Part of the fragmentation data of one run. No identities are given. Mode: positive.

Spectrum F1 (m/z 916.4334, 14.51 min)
peak_mz = [212.1999,282.2777,916.4341,213.2033,914.4365,210.1840,283.2798,635.1627,326.2799,637.1586,633.1616,184.0721]
intensity = [999,243,228,124,107,51,48,46,33,27,26,25]

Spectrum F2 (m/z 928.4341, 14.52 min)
peak_mz = [224.2000,928.4349,282.2786,225.2031,926.4338,212.1996,338.2789,647.1609,283.2816,645.1642,649.1607]
intensity = [999,261,238,154,134,56,45,41,40,27,26]

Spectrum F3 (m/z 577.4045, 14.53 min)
peak_mz = [421.3666,224.2001,422.3698,577.4052,129.0544,322.3102,329.3202,156.0411,95.0851,83.0854,423.3707,81.0692,225.2019]
intensity = [999,349,266,200,187,107,104,82,71,64,55,53,48]

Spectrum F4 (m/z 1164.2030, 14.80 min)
peak_mz = [110.0706,127.0970,1164.2036,1162.2059,98.0707,125.0817,137.0820,376.9304,825.3090,128.1001,111.0734,1160.2108,374.9326,422.9367,1161.2175,742.2724,823.3156]
intensity = [999,969,518,344,246,97,88,60,58,56,53,50,40,37,37,31,29]

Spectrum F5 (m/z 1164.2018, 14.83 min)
peak_mz = [110.0706,127.0971,1164.2041,1162.2070,98.0705,125.0815,137.0812,825.3093,376.9299,1160.2089,111.0735,422.9377,1161.2130,128.0991,378.9287,742.2720,823.3114,374.9341,109.0630,827.3095,531.0169,799.3314]
intensity = [999,909,618,381,271,107,105,71,61,53,49,43,40,40,40,37,35,34,31,29,29,29]

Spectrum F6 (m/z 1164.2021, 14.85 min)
peak_mz = [110.0707,127.0974,1164.2061,1162.2070,98.0708,125.0818,137.0817,376.9326,825.3121,111.0735,128.0999,1160.2120,1161.2158,374.9326,422.9374,378.9308,799.3370]
intensity = [999,777,532,333,238,97,97,61,59,51,50,45,43,37,37,29,28]

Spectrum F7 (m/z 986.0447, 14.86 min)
peak_mz = [422.9370,376.9311,647.1516,420.9388,374.9336,424.9354,378.9299,645.1537,649.1503,350.9524,648.1545,294.8784,423.9402,95.0850,377.9347,292.8806,348.9550,352.9505,646.1559,296.8763,674.1631,375.9359]
intensity = [999,983,619,493,423,376,371,288,271,191,191,154,129,117,115,97,85,84,82,76,73,73]

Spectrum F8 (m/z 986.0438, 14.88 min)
peak_mz = [376.9311,422.9368,647.1514,374.9330,420.9390,378.9295,424.9351,645.1534,649.1500,350.9519,294.8782,648.1545,377.9349,423.9398,95.0850,348.9539,352.9498,102.0545,109.1006,646.1562,292.8806,421.9421]
intensity = [999,955,551,487,480,427,352,238,231,205,167,164,131,125,125,107,89,87,80,80,78,74]

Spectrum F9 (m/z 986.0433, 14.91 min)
peak_mz = [376.9315,422.9372,647.1511,374.9333,420.9391,378.9296,424.9353,645.1537,649.1502,350.9518,648.1545,294.8783,423.9404,377.9343,95.0851,348.9547,375.9365,292.8809,646.1576,352.9501,102.0544,109.1008]
intensity = [999,993,607,500,490,414,404,277,272,205,191,147,142,135,129,96,85,84,83,79,77,77]

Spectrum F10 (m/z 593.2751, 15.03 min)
peak_mz = [593.2753,435.3824,533.2538,590.5616,436.3863,590.2470,238.2154,224.2004,590.4183,591.5646,534.2582,129.0540,591.2527,95.0849,591.4207,156.0412,461.2321,505.2229,460.2237]
intensity = [999,395,225,205,132,116,99,97,92,79,65,57,44,43,40,38,30,29,27]

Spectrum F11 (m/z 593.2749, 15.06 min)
peak_mz = [593.2747,435.3820,590.5610,436.3852,533.2546,590.4176,238.2152,590.2467,224.1995,591.5638,591.4210,129.0544,534.2569,156.0409,591.2521,95.0854,437.3881,133.1000]
intensity = [999,702,257,240,222,191,141,141,135,124,88,79,76,65,57,57,53,36]

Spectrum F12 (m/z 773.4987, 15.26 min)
peak_mz = [184.0726,109.1005,149.0956,773.4987,185.0767,639.4036,124.9991,107.0848,119.0851,145.1001,86.0952,110.1045,127.1110,135.0801]
intensity = [999,295,132,65,42,40,32,29,29,27,27,26,26,26]

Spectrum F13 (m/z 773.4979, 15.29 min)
peak_mz = [184.0728,109.1010,149.0953,773.5004,185.0759,135.0798]
intensity = [999,222,93,47,45,29]

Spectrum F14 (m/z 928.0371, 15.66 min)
peak_mz = [589.1468,587.1489,591.1459,378.9475,590.1501,278.8839,361.9210,376.9502,588.1508,380.9452,268.2632,566.4288,276.8860,280.8814,359.9234,363.9188,84.0442,294.8784,592.1483,566.9320,567.4312,616.1578]
intensity = [999,440,404,343,274,254,203,152,149,125,121,121,119,109,93,92,91,90,85,77,74,67]

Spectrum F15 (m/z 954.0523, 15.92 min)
peak_mz = [294.2780,615.1609,378.9469,613.1630,617.1592,376.9485,616.1643,380.9447,642.1725,295.2818,278.8833,614.1666,640.1724,405.9570,361.9203,294.8777,618.1617,644.1700,276.8848,121.1000,403.9599,379.9507]
intensity = [999,819,581,426,402,288,287,221,186,181,170,132,109,107,100,97,93,92,87,68,65,63]

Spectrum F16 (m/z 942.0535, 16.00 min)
peak_mz = [603.1602,601.1623,605.1589,378.9465,278.8828,604.1632,361.9199,376.9485,602.1659,380.9448,276.8850,280.8806,359.9224,606.1619,363.9183,294.8779,84.0437,95.0849,109.1003,292.8801,630.1712,102.0546]
intensity = [999,445,420,301,261,250,220,160,127,126,121,105,103,90,85,73,71,66,57,57,48,47]

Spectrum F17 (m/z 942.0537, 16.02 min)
peak_mz = [603.1610,601.1627,605.1595,378.9466,604.1644,278.8828,361.9201,376.9485,602.1661,380.9449,276.8846,359.9221,280.8811,606.1620,95.0851,363.9182,84.0437,294.8781,630.1718,109.1003,102.0540,292.8798]
intensity = [999,465,428,314,286,277,214,161,151,126,124,107,102,96,84,83,71,68,63,49,43,42]

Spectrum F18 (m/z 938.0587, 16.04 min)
peak_mz = [603.1612,601.1631,378.9475,376.9489,278.8830,276.8852,361.9200,602.1662,359.9220,605.1596,604.1644,282.2782,294.8775,292.8797,95.0848,84.0439,630.1716,109.1007,380.9453,628.1743,280.8810,102.0545]
intensity = [999,867,338,330,241,231,230,217,187,171,154,123,85,80,75,73,69,53,53,52,50,50]

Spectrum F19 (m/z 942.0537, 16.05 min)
peak_mz = [603.1613,601.1634,605.1600,378.9470,278.8833,604.1652,361.9206,376.9491,282.2788,380.9457,602.1667,276.8856,280.8813,359.9223,84.0440,294.8780,363.9187,606.1632,95.0853,630.1724,379.9509,102.0547]
intensity = [999,481,429,420,320,284,248,209,200,165,148,147,135,120,111,107,107,98,95,78,59,58]

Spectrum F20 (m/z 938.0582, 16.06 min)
peak_mz = [603.1612,601.1631,282.2787,378.9471,376.9491,278.8832,276.8854,602.1667,361.9206,605.1594,359.9232,604.1649,630.1725,628.1741,95.0853,294.8784,292.8809,380.9447,109.1008,84.0440,377.9530,283.2822]
intensity = [999,813,460,441,373,239,224,193,184,165,157,153,111,95,87,78,74,72,63,58,52,49]

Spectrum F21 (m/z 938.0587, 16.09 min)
peak_mz = [282.2783,603.1610,601.1629,378.9466,376.9487,630.1723,628.1740,602.1664,283.2819,605.1598,604.1650,278.8831,276.8847,405.9581,403.9600,380.9451,292.8800,359.9229,361.9205,294.8779,95.0852,377.9518]
intensity = [999,579,498,410,384,181,144,118,108,108,100,99,90,89,82,69,47,45,43,43,40,39]

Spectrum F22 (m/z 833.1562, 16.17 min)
peak_mz = [282.2785,184.0729,833.1567,283.2819,608.9417,610.9395,204.0854,831.1591,369.3363,606.9456,239.0061,609.9464]
intensity = [999,438,215,173,153,133,89,67,60,54,42,41]

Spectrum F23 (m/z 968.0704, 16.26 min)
peak_mz = [629.1760,308.2937,378.9466,627.1779,631.1743,630.1797,278.8833,376.9482,380.9447,361.9199,628.1818,656.1870,276.8849,309.2975,632.1778,359.9213,280.8805,294.8784,84.0437,363.9179,95.0851,658.1846]
intensity = [999,522,498,491,478,344,259,222,195,194,174,129,119,115,108,104,86,83,79,78,72,64]

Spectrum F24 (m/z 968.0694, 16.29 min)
peak_mz = [308.2942,629.1769,378.9469,627.1785,631.1754,630.1812,376.9493,380.9455,309.2977,656.1887,278.8831,405.9579,628.1822,658.1876,654.1893,294.8787,379.9501,632.1781,361.9208,657.1917,403.9601,276.8859]
intensity = [999,663,529,354,291,249,247,206,202,176,123,113,98,92,85,70,69,67,65,60,59,59]

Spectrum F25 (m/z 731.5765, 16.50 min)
peak_mz = [184.0727,204.0859,138.0542,528.4977,126.0542,168.0664,186.0753,185.0756,529.5029,205.0886,144.0651,124.9991,86.0959]
intensity = [999,336,134,107,79,67,65,41,39,38,30,25,25]

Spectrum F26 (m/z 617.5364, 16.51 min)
peak_mz = [617.5358,172.1074,189.1344,126.1019,84.0804,130.0859,144.1124,463.4143,109.1004,133.0998]
intensity = [999,198,138,135,125,123,60,52,47,42]

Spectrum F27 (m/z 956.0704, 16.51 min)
peak_mz = [617.1771,378.9471,615.1791,296.2943,619.1759,618.1799,278.8829,376.9498,361.9207,380.9460,616.1829,644.1887,276.8859,363.9185,280.8812,297.2970,95.0852,620.1796,359.9221,294.8772,84.0439,379.9507]
intensity = [999,536,528,511,453,371,286,258,233,212,179,143,135,117,108,108,100,100,98,86,76,72]

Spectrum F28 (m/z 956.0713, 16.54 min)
peak_mz = [296.2947,617.1778,378.9476,619.1765,615.1789,376.9493,618.1813,380.9458,278.8836,644.1894,297.2977,616.1828,405.9579,361.9200,276.8860,620.1794,294.8786,280.8817,95.0851,379.9506,646.1874,642.1890]
intensity = [999,878,596,400,361,290,274,254,221,196,176,140,119,118,111,100,95,93,83,72,70,70]

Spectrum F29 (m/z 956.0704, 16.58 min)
peak_mz = [296.2945,617.1771,378.9474,615.1805,619.1768,376.9493,380.9452,618.1807,278.8840,644.1877,297.2981,616.1830,405.9586,280.8805,620.1795,361.9211,555.1871,276.8856,642.1910,646.1860,110.0707,294.8793]
intensity = [999,699,539,345,256,251,227,223,181,168,149,100,99,90,85,84,82,77,76,71,67,61]

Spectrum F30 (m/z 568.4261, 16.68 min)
peak_mz = [568.4266,476.3641,119.0849,133.1004,145.1005,477.3675,157.1005,159.1163,173.1317,105.0692,107.0850,175.1472,135.1161,171.1160,209.1318,121.1005,183.1161,131.0850,197.1318,185.1312,147.1161,143.0847]
intensity = [999,512,322,232,224,198,173,165,146,142,141,135,135,134,132,130,128,120,119,107,95,94]

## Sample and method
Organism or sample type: Pseudoceratina (sponge)
Preparation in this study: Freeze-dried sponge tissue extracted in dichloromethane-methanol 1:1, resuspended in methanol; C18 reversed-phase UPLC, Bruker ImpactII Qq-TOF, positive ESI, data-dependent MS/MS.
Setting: Solomon Islands
Method: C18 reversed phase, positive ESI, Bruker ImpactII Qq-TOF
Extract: dichloromethane-methanol (1:1)
Material: frozen sponge tissue
Project: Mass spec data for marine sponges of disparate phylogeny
